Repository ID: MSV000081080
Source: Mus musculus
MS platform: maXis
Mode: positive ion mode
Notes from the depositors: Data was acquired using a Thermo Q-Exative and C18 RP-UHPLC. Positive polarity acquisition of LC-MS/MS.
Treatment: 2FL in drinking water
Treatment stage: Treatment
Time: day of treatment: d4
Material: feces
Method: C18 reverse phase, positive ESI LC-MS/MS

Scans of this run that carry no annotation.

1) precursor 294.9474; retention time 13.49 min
top [> 60 %]: m/z 115.9669
high [25–60 %]: m/z 117.9628, 158.9700
mid [5–25 %]: m/z 116.9765, 118.9716, 119.9583, 133.9789, 134.0676, 135.9763, 147.1063, 161.9771, 165.1348, 179.0770, 191.1166, 192.0962, 193.1198, 195.0918, 201.1300, 211.9486, 229.9660, 230.9668, 247.9738, 249.9841, 250.1633, 251.1673, 253.9602, 254.2908, 293.1172

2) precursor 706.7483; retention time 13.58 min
top [> 60 %]: m/z 706.7422
mid [5–25 %]: m/z 90.9953, 133.0941, 159.1526, 170.9736, 184.8929, 189.1421, 233.1857, 313.1994, 371.1884, 467.3431, 531.3600, 531.7038, 540.8697, 551.3549, 554.9036, 584.4089, 584.9044, 585.3945, 591.4852, 612.9448, 635.0724, 658.1838, 670.7269, 672.4540, 678.9341, 687.4662, 704.8644

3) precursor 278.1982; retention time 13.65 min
top [> 60 %]: m/z 191.0921
high [25–60 %]: m/z 115.0572, 117.0727, 178.0822, 192.0950, 205.1064, 218.1164, 233.1399, 278.1954
mid [5–25 %]: m/z 91.0572, 105.0731, 128.0667, 129.0688, 147.0119, 153.0717, 155.0914, 165.0744, 179.0939, 179.1487, 190.0814, 191.1238, 193.1090, 198.0541, 203.0947, 204.0936, 217.0373, 219.1223, 234.1468

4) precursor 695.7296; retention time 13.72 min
top [> 60 %]: m/z 695.7260
mid [5–25 %]: m/z 115.1173, 157.1026, 186.1300, 187.1131, 218.9824, 251.0109, 354.9857, 380.2520, 396.2454, 402.8456, 409.2757, 424.2580, 438.2877, 439.3019, 453.3034, 496.8509, 571.3770, 591.3981, 598.8860, 605.4089, 612.4131, 627.4212, 656.4401, 659.4894, 688.0388, 692.9806, 693.4726

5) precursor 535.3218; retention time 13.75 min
top [> 60 %]: m/z 535.3194
mid [5–25 %]: m/z 90.9736, 90.9869, 155.0317, 162.9961, 203.0816, 205.0097, 206.9870, 216.0621, 217.0844, 218.9882, 233.0117, 235.0310, 242.0220, 255.0582, 255.1249, 266.9892, 283.1094, 303.1051, 304.0680, 311.1212, 313.2075, 317.1284, 332.9399, 349.7826, 396.2137, 404.1938, 441.1812

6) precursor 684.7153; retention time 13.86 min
top [> 60 %]: m/z 684.7156
high [25–60 %]: m/z 187.0347, 315.2095, 322.2044, 343.2195, 380.1552, 402.9165, 438.7925, 446.2782, 447.2908, 456.1890, 473.3828, 511.8257, 549.3524, 554.3446, 571.0707, 585.3970, 667.7725, 680.7807
mid [5–25 %]: m/z 87.0391, 103.0107, 193.0134, 294.9551, 315.1178, 339.1501, 562.3819, 647.9133, 650.4205

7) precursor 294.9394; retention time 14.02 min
top [> 60 %]: m/z 172.0869
high [25–60 %]: m/z 90.9762, 158.9641, 213.1140, 254.1393
mid [5–25 %]: m/z 105.0690, 106.0638, 109.0677, 112.1010, 131.0572, 131.0879, 133.0790, 135.0343, 156.0662, 164.1196, 170.0735, 173.0895, 190.0924, 194.1014, 212.1158, 226.9500, 227.0370, 232.1335, 237.1161, 254.2822, 255.1454, 263.1226, 278.1519
